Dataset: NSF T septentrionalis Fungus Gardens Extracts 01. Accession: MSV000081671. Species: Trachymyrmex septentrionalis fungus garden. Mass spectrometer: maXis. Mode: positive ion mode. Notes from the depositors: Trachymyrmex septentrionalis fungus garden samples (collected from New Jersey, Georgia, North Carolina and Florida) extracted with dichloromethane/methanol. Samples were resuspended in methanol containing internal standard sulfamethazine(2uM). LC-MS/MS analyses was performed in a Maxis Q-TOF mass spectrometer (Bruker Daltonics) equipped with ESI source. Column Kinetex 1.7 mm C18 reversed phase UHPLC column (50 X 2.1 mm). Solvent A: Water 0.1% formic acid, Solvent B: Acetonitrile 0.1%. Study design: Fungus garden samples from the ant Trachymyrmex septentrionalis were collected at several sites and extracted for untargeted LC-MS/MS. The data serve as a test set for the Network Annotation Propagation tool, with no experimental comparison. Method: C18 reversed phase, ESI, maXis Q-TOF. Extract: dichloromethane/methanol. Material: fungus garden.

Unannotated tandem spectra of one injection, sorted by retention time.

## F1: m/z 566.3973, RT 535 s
        mz     Height
=====================
   191.142        100
   192.144         12
   234.038         16
   236.029         13
   239.142         19
   240.146         12
   245.150         12
   247.199         12
   295.207         57
   310.235         11
   312.191         11
   314.152         11
   318.076         13
   335.200         11
   336.196         12
   345.186         11
   351.254         21
   352.292         10
   359.110         17
   397.135         10
   399.271         47
   400.287         22
   403.202         23
   408.448         15
   415.261         14
   428.309         10
   452.276         15
   471.325         17
   473.336         11
   495.839         13
   499.397         13
   502.334         11
   507.367         10
   547.346         11
   563.537         13
   564.545         10

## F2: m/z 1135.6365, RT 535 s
        mz     Height
=====================
   211.149          4
   215.192          4
   258.143          3
   274.967          3
   324.098          3
   357.190          4
   393.134          4
   427.353          3
   429.254          4
   478.310          3
   519.218          4
   562.146          4
   571.199          3
   575.493          6
   621.380          3
   622.502          4
   626.880          3
   643.803          4
   679.437          3
   687.404          3
   710.657          5
   711.659          4
   728.343          3
   737.453          5
   766.368          3
   788.405          4
   804.571          6
   805.548          5
   829.537          4
   838.509          4
   896.131          3
   896.425          5
  1082.773          3
  1113.645          4
  1133.690          3
  1135.641        100

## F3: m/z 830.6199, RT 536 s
        mz     Height
=====================
   184.071          4
   311.295        100
   312.297         18
   313.305          2
   355.324          3
   520.347          2
   641.354          4
   642.346          3
   675.810          2
   719.495          3
   735.486          5
   737.508          3
   739.511          2
   813.505          5
   827.508          2
   828.651          3

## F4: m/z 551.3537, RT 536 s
        mz     Height
=====================
   175.143         10
   179.101          9
   185.081         25
   186.083         12
   191.140          8
   211.037         11
   220.216         10
   231.175          9
   235.095          9
   236.127         11
   239.115          9
   246.229          9
   253.216         10
   257.188          8
   258.083          8
   267.087         17
   269.219         11
   269.303          8
   305.255          8
   308.156         10
   311.324         10
   329.248         10
   335.086          8
   352.286         11
   356.173          9
   391.259          9
   438.332          9
   439.232         44
   440.225         14
   488.360         11
   529.231         11
   533.346         21
   534.345         20
   549.353         11
   549.511          8
   551.358        100

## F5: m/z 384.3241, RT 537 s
        mz     Height
=====================
   197.941          4
   201.171         12
   212.234         11
   226.214          7
   249.125         16
   260.018         20
   260.114          9
   270.132          9
   300.049          7
   302.237          9
   304.264         23
   312.215         13
   333.285          7
   335.160          7
   364.358         11
   366.362          4
   369.249          6
   382.351          8
   384.323        100

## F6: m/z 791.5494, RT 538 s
        mz     Height
=====================
   184.076          3
   194.113          2
   213.141          2
   213.166          3
   235.093          2
   251.084          2
   310.124          2
   311.294          8
   312.296          4
   362.340          2
   375.284          2
   384.325          3
   396.180          2
   423.331          2
   440.304          2
   445.367          2
   543.374          2
   549.439          2
   553.280          2
   563.302          2
   587.839          3
   589.523          2
   599.508          2
   603.525          2
   603.560          2
   605.556          2
   621.498          2
   642.391          2
   663.408          3
   707.380          2
   729.441          2
   782.566          2
   788.482          3
   789.465          2
   789.575          3
   791.549        100

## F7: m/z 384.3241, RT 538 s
        mz     Height
=====================
   173.127         22
   190.164         24
   202.157         19
   207.987         22
   217.182         42
   218.184         22
   250.043          9
   260.024         35
   262.131         22
   265.248         11
   267.204         26
   282.154         17
   287.244         22
   303.108         28
   304.273        100
   350.202         15
   352.282         12
   364.355         48
   368.199         15
   382.306         12

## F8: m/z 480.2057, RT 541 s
        mz     Height
=====================
   181.103          4
   184.118          5
   187.148          3
   205.073          4
   207.118          6
   208.121          3
   217.066          4
   219.231          5
   223.098          4
   223.168          4
   225.127          9
   228.105          4
   234.220          4
   257.174          4
   261.229          3
   267.218          6
   273.100          8
   282.023          3
   295.210        100
   295.282          4
   296.211         11
   307.213          4
   313.221         18
   314.228          3
   316.001          5
   352.265          3
   355.287          3
   362.341          3
   393.174          3
   398.213         20
   399.218          9
   400.220          9
   414.276          4
   477.344          3
   478.220          3
   478.332          6

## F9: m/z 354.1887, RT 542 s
        mz     Height
=====================
   188.049          1
   189.051          2
   209.115          2
   225.134          1
   226.743          1
   228.046         36
   230.042          2
   230.982          1
   233.224          1
   243.104          2
   268.079         11
   269.087          5
   282.093          5
   283.157          1
   284.109          2
   285.094          3
   285.223          2
   292.224          2
   296.109          2
   297.194          2
   300.057          2
   302.081          1
   312.322          2
   315.087          1
   350.335          1
   352.367          2
   354.188        100

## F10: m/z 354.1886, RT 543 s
        mz     Height
=====================
   167.103          2
   170.097          2
   203.184          1
   227.178          1
   228.048         36
   228.085          1
   229.050          8
   230.042          5
   236.978          1
   239.123          1
   244.223          1
   268.083          9
   268.242          1
   269.083          2
   270.137          1
   272.163          1
   282.095          2
   283.094          1
   296.112          2
   324.337          1
   328.292          1
   350.307          1
   352.215          1
   354.188        100

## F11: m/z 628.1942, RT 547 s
        mz     Height
=====================
   223.065         39
   224.063          5
   225.043         47
   225.113          4
   226.046          6
   227.022          6
   249.131          4
   266.137         22
   266.996         16
   268.995          6
   281.051         16
   283.047          8
   285.009         56
   286.013         12
   287.008         11
   290.191         27
   291.194          6
   299.064         65
   300.065         13
   301.055         11
   303.017         12
   304.025          4
   306.134          4
   341.017         14
   342.025          4
   355.070        100
   356.070         32
   357.067         22
   359.028         34
   360.029         14
   361.028         11
   371.097          4
   372.235          4
   373.075          8
   429.084         10
   430.093          5

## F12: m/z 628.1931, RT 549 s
        mz     Height
=====================
   201.089         28
   202.097         16
   219.105         29
   219.175         22
   223.063        100
   225.043         22
   248.134         18
   256.258         12
   266.998         21
   268.981         28
   275.162         28
   280.154         14
   281.049         11
   283.056         11
   285.011         62
   287.006         16
   290.192         90
   291.188         22
   291.277         24
   292.191         18
   299.063         50
   300.062         30
   331.233         16
   341.017         17
   342.011         13
   355.071         98
   356.071         55
   357.068         31
   357.110         11
   359.029         30
   360.029         17
   361.022         15
   373.079         13
   429.080         14
   463.302         31
   626.457         12

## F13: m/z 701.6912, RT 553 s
        mz     Height
=====================
   256.262         22
   257.262          3
   282.275          3
   338.342         96
   339.345         30
   364.357        100
   365.360         27
   366.366          4

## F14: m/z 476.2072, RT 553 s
        mz     Height
=====================
   167.994         12
   169.990         21
   190.130         12
   191.104         14
   193.102         13
   197.101         19
   218.113         14
   239.143         86
   240.150         19
   243.138         15
   254.156         15
   260.017         24
   261.026         13
   262.024         16
   264.018         16
   309.223         30
   311.296         18
   316.080         67
   317.083         13
   325.168         16
   342.103         13
   364.085         68
   364.366         29
   365.086         15
   365.196         16
   375.372         18
   391.186         14
   397.223         13
   400.266         15
   420.143         78
   420.173         47
   421.146         32
   429.372         13
   442.371         13
   458.458         19
   476.207        100

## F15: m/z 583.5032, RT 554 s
        mz     Height
=====================
   199.208          6
   207.126          6
   219.144          8
   251.146          6
   257.226          9
   266.249         21
   267.255          7
   270.281          7
   283.058         90
   283.257         10
   284.059         19
   285.278          7
   293.188          9
   301.283          7
   311.152          7
   312.247         11
   329.277        100
   330.281          8
   334.282          9
   343.204          7
   351.300         16
   352.294         20
   369.313         21
   375.196          7
   386.340         12
   392.243          7
   399.267          7
   405.126          9
   427.304          6
   470.282          8
   500.500          7
   541.398          6
   548.475          7
   580.562          9
   581.409          6
   581.577          7

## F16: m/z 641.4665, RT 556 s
        mz     Height
=====================
   207.135          5
   215.120          6
   216.136         14
   234.146          7
   235.135         13
   244.132          7
   245.172          7
   253.140          6
   262.139         10
   278.138          5
   280.154         73
   281.139          9
   293.169         16
   298.167         25
   299.172          6
   301.143          7
   317.179          5
   335.188          7
   365.190          6
   378.313          9
   386.341          6
   410.288          7
   432.251          5
   469.297          5
   472.265          5
   477.320        100
   478.324         26
   479.315          6
   532.303          7
   543.406          6
   568.449          6
   581.430         11
   586.402          8
   620.482          6
   638.544          6
   639.498          5

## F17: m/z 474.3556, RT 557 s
        mz     Height
=====================
   169.129          2
   197.086          5
   201.176          3
   205.087          3
   207.101          3
   215.107          3
   225.193          2
   226.209          2
   232.095          5
   236.172          3
   239.134          2
   245.113          2
   250.105          6
   268.088          2
   278.168          2
   291.161          2
   291.227          2
   307.106          2
   308.307          3
   317.172          2
   338.191          2
   338.217          2
   359.233          2
   362.229         62
   363.231         10
   364.218          2
   364.357          4
   413.267          2
   421.169          2
   421.261          2
   422.150          2
   456.453          4
   471.300          2
   472.357          2
   472.481          2
   474.354        100

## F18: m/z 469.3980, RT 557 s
        mz     Height
=====================
   180.104         12
   182.117         21
   184.119          8
   190.085         15
   191.061          9
   192.103         19
   195.070         10
   199.979         15
   206.156         10
   210.114        100
   211.117         19
   228.124         92
   229.129          8
   232.056          8
   264.095          9
   266.126         14
   278.016         10
   282.094          9
   300.089         11
   307.261         16
   318.787         10
   324.259         14
   337.240         10
   338.340          9
   344.061          8
   355.094          8
   364.081          8
   381.978         11
   387.268          8
   392.241         12
   393.281         10
   412.255         10
   449.321          9
   466.401         15
   466.437         12
   467.399          8

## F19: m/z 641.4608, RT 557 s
        mz     Height
=====================
   180.161          5
   216.138         12
   229.154          6
   232.129          6
   238.081          6
   243.202          5
   251.121          8
   262.141         15
   277.136          5
   278.139         15
   280.159         25
   290.202          6
   298.166          9
   302.114          5
   317.189          8
   318.197          6
   335.196          7
   336.195          7
   363.278          7
   364.267          8
   364.356          6
   365.196          6
   381.275         12
   382.287          6
   388.252          5
   461.100          5
   466.332          7
   472.256          6
   477.318        100
   478.323         27
   479.331          8
   584.388          5
   594.276          5
   595.503          6
   639.408          7
   639.577          5

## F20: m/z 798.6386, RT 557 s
        mz     Height
=====================
   183.098          3
   184.071          3
   195.003          3
   217.165          4
   244.143          3
   247.217          3
   263.238          3
   280.196          4
   282.285          4
   283.268          4
   301.147          6
   344.216          3
   364.359        100
   365.361         43
   366.363          3
   367.122          3
   405.333          3
   409.234          3
   413.265         81
   414.272          4
   419.255          3
   432.382          3
   435.232          3
   457.272          6
   461.433          3
   474.342          3
   475.324          3
   476.281          3
   526.801          4
   563.469          3
   575.501          3
   576.513          3
   577.233          3
   621.501          3
   646.425          6
   795.687          3

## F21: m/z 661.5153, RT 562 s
        mz     Height
=====================
   177.092          9
   191.063          9
   195.103         11
   247.061          9
   259.205         14
   312.326        100
   313.328         23
   339.304         19
   343.208         31
   344.210         23
   349.283         13
   352.360         77
   353.212          8
   367.292         23
   368.284          9
   385.309         72
   386.282          9
   386.313          8
   391.297         18
   403.313         34
   413.272         14
   465.331         19
   466.337         11
   466.785          8
   547.328         14
   569.397         27
   570.392         17
   577.469         24
   578.462         11
   599.437         47
   600.436         25
   601.434          8
   603.392          8
   659.286         12
   659.461         45
   661.511         29

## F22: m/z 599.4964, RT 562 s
        mz     Height
=====================
   193.188          6
   198.130          9
   214.158          7
   238.145         10
   267.084          7
   283.145          6
   289.271          9
   295.111          7
   295.198          6
   325.282          6
   335.269         13
   336.260          8
   339.263          9
   344.296         15
   354.270         11
   367.289         14
   368.283          8
   371.295         15
   372.293         12
   372.325          6
   374.273          9
   383.060          7
   385.308         10
   386.306          6
   389.297         14
   394.873          7
   399.274          6
   540.445          8
   541.455         10
   553.456          6
   568.339          6
   580.474        100
   581.474         74
   582.476         14
   597.603         11
   599.488         16

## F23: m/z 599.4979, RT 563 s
        mz     Height
=====================
   173.096         13
   182.070          8
   191.040          9
   195.141          8
   221.086          8
   223.065          8
   226.148          8
   243.111          8
   312.155          7
   321.249          8
   325.288          9
   331.126          7
   335.269         10
   344.294         13
   349.290         11
   350.269          9
   353.278          8
   354.268         15
   357.271         15
   371.288         29
   372.279         17
   375.281         11
   377.244          8
   389.299         18
   403.313         12
   444.095          8
   512.412          7
   540.422          7
   541.438          9
   580.470        100
   581.482         35
   582.494         12
   596.598          8
   597.339          9
   597.508         17
   599.489         16

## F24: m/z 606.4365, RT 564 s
        mz     Height
=====================
   177.093         13
   190.123         13
   199.119         10
   216.139         12
   217.121         20
   217.164         10
   235.134         50
   246.226         10
   247.056         14
   258.150         37
   259.149         15
   276.157        100
   289.082          9
   294.170         22
   295.206         64
   304.160         15
   305.232         10
   322.166         62
   323.166         19
   336.181         55
   337.186         46
   351.271         11
   356.108         42
   364.180         30
   434.290         25
   441.331         10
   449.311         10
   494.322         29
   496.319         10
   547.298         21
   554.217         10
   555.271          9
   603.429         16
   604.441         11
   604.582         18
   606.441         58

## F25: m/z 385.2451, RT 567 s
        mz     Height
=====================
   180.180          3
   191.128          2
   204.133          3
   207.121          2
   221.231          2
   233.022          3
   273.119        100
   274.121         10
   274.166          3
   275.119          9
   310.285          2
   333.112          3
   341.193          3
   367.359          2
   385.245         35

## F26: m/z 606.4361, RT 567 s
        mz     Height
=====================
   189.126          3
   216.137          3
   217.123         13
   217.158          5
   230.154          2
   235.132          6
   258.148         15
   259.152          3
   276.160         27
   277.163          5
   281.150          4
   285.181          2
   295.205        100
   296.204          3
   300.055          4
   322.165         22
   323.168          6
   336.182         16
   356.117         14
   364.178          6
   365.258          2
   382.184          4
   387.233          4
   434.290         14
   435.294          7
   436.300          2
   443.293          9
   449.312          3
   464.308          5
   494.306          3
   495.316          3
   554.221          4
   604.369          2
   604.528          2
   604.572          3
   606.432          7

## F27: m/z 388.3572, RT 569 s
        mz     Height
=====================
   168.212          4
   192.086         13
   192.147          9
   201.166         14
   225.043         10
   243.053          8
   247.238          8
   252.231         10
   254.259         13
   255.228          8
   256.267         12
   267.260          8
   273.120         20
   274.132         15
   275.122         22
   278.237         16
   283.267          8
   284.294         12
   294.275         10
   295.278          6
   304.258         11
   306.279          6
   307.299         11
   308.307         13
   335.310          8
   342.198          5
   366.841          9
   370.344          7
   381.283          8
   386.248         10
   388.354        100

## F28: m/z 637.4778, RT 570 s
        mz     Height
=====================
   188.115         13
   223.143         65
   224.130         18
   251.140         27
   265.162         21
   266.133         14
   269.152         86
   270.156         14
   311.160         26
   312.171         12
   329.176         26
   335.198         22
   335.267         17
   353.205         56
   363.262         39
   364.996         13
   381.275         85
   382.270         28
   383.330         15
   384.316         18
   395.287         13
   423.287        100
   424.280         23
   441.293         47
   442.289         14
   465.331         41
   525.346         23
   526.362         20
   553.420         49
   554.419         32
   577.452         42
   578.452         19
   635.424         14
   635.510         29
   635.640         14
   637.484         39

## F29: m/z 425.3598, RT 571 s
        mz     Height
=====================
   175.111          2
   179.162          2
   187.150          2
   189.164          1
   190.170          2
   191.146         12
   201.166          1
   205.044          1
   208.029          2
   227.140          2
   229.073          1
   229.189          1
   260.024          8
   260.146          1
   299.166          6
   299.303          2
   313.178          1
   314.124          1
   314.187         22
   315.188          5
   316.082         19
   317.082          2
   317.311          1
   339.251          2
   345.183          1
   355.226          6
   356.228          2
   357.233          1
   360.382          1
   368.239          1
   370.182          1
   370.250          6
   372.142         15
   390.382          1
   422.196          1
   425.361        100

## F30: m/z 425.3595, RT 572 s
        mz     Height
=====================
   170.990          2
   185.136          1
   191.146         11
   208.029          3
   236.004          2
   247.209          3
   249.172          1
   252.172          2
   260.026          5
   286.250          2
   288.156          2
   299.168          4
   312.116          3
   314.185          7
   314.218          3
   315.194          5
   316.082         21
   317.095          4
   322.066          2
   325.275          2
   343.234          2
   355.226          5
   365.700          3
   366.035          2
   367.428          1
   370.265          4
   372.146         10
   373.160          2
   398.190          2
   406.183          2
   423.377          2
   425.360        100

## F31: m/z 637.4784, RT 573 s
        mz     Height
=====================
   223.143        100
   224.146         15
   232.144         11
   252.121         37
   269.147         59
   269.185         16
   307.204         15
   311.156         23
   317.113         12
   327.304         12
   335.207         27
   336.272         12
   353.205         42
   354.208         17
   363.263         48
   381.276         61
   382.277         18
   383.291         20
   413.217         12
   423.287         23
   441.293         15
   447.360         11
   465.331         58
   466.335         28
   481.311         12
   493.406         19
   503.322         11
   553.419         30
   567.278         13
   577.461         25
   578.459         16
   579.270         14
   601.487         11
   635.378         13
   635.437         16
   635.481         12

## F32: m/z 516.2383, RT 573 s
        mz     Height
=====================
   180.199         13
   189.127         19
   195.119         10
   209.132         41
   211.079         11
   217.156         10
   223.105         14
   224.107         10
   236.163         12
   236.216         17
   237.128        100
   238.128         19
   244.219         11
   247.132         15
   251.045         31
   263.147         12
   279.169         37
   293.190         35
   294.193         28
   309.283         37
   310.277         16
   349.253         38
   353.252         11
   358.117         16
   377.189         15
   405.098         12
   412.179         28
   413.178         18
   458.154         25
   459.312         13
   513.420         17
   514.179         13
   514.245         11
   514.358         16
   514.478         14
   516.243         22

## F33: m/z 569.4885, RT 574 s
        mz     Height
=====================
   192.139         14
   193.049         45
   207.073         13
   210.193         12
   211.061         14
   212.057         14
   237.212         14
   245.228         14
   251.241         13
   257.178         13
   269.254         12
   281.294         26
   282.280         66
   283.281         48
   284.281         23
   299.304         15
   305.284         16
   309.323         21
   310.313         57
   311.311        100
   313.245         16
   314.235         14
   315.260         43
   324.258         39
   325.260         20
   328.340         37
   333.287         34
   351.297         42
   351.412         14
   352.287         66
   359.298         20
   369.311         37
   370.300         14
   381.207         15
   388.319         13
   566.556         29

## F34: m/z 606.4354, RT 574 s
        mz     Height
=====================
   188.071          2
   192.067          3
   217.122          3
   227.200          2
   234.151          2
   235.131          4
   240.141          2
   258.148          4
   260.164          2
   262.143          3
   263.130          3
   276.159         31
   277.167          5
   280.153          3
   304.155         24
   305.157          5
   322.165        100
   323.167         22
   324.168          3
   388.286          8
   430.320          2
   434.290         23
   435.293          5
   436.287          2
   494.305          4
   546.416          5
   547.420          4
   606.436          7

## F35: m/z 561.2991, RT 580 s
        mz     Height
=====================
   182.150          7
   201.162          6
   202.968          7
   227.052          8
   231.176         12
   236.242          8
   237.105          8
   239.145          6
   243.211         14
   247.206         20
   251.046         35
   252.052          7
   264.270          8
   282.159          7
   291.172          8
   292.080          6
   295.081          6
   295.209        100
   296.213         15
   299.299          8
   310.305          7
   312.239         10
   360.295          6
   377.193         15
   378.295          6
   389.215          7
   394.313         59
   395.330         16
   445.170          7
   447.365          7
   473.388          7
   558.507         12
   558.603          8
   559.419          7
   559.463         10
   559.505          7

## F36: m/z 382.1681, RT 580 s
        mz     Height
=====================
   166.986         12
   167.985          3
   193.193          5
   199.965        100
   200.966          9
   201.963         14
   224.198          2
   267.146          4
   273.221          5
   284.289          9
   310.161          2
   337.149          3
   353.216          3
   365.194          4
   366.377          3
   367.363          3
   379.224          2
   380.384          4

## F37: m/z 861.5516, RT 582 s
        mz     Height
=====================
   267.123          4
   366.371          2
   415.175        100
   416.179         20
   417.182          3
   471.238         72
   472.239         23
   473.247          3
   527.302         82
   528.303         22
   529.301          4
   563.230         22
   564.231          6
   565.241          2
   581.234          8
   582.238          2
   583.366          4
   584.379          3
   619.292         19
   620.294          3
   637.297          2
   675.351         12
   676.362          5
   731.412         15
   732.422          9
   787.469          4
   788.479          3
   800.535          5
   843.528          3
   858.542          3
   859.573          3
   861.551         20

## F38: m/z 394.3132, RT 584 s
        mz     Height
=====================
   167.987          3
   168.012          7
   181.160          3
   192.184          4
   198.190          5
   201.164          4
   203.143          5
   205.201          7
   209.207          8
   210.183          5
   212.201          5
   226.214          8
   238.223          4
   240.233          8
   252.231          5
   254.248          6
   257.083          6
   266.246          4
   268.264          4
   268.298         10
   275.272          9
   276.274          8
   280.254          5
   293.289          7
   298.226          5
   308.295          6
   309.293          4
   310.309         28
   311.313         11
   312.320          4
   323.140          5
   353.389          4
   357.117          4
   390.408          3
   391.379          4
   392.390        100

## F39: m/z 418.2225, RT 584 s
        mz     Height
=====================
   167.995        100
   168.024          7
   168.995         10
   169.011         10
   169.071         14
   169.990          9
   171.137          9
   173.131          3
   181.139          7
   193.089          5
   194.151          8
   207.114          5
   262.067          5
   274.062          9
   315.189          8
   320.197          7
   323.292         10
   335.310          6
   359.325          6
   360.332          7
   366.215          4
   371.241          5
   388.173          7
   415.367          4
   415.408          4
   416.412          5
   418.223         56

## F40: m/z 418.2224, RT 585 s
        mz     Height
=====================
   167.993        100
   168.997          9
   169.987         15
   177.092         11
   199.153         11
   232.120         11
   237.110          9
   239.157         11
   249.223          9
   251.238         15
   259.038         11
   269.080         13
   283.102         12
   291.025          7
   293.262         10
   299.225          7
   335.116         10
   336.322          9
   343.338          7
   392.178         14
   402.228         16
   415.411         10
   416.377          7
   416.428         25
   418.224         32
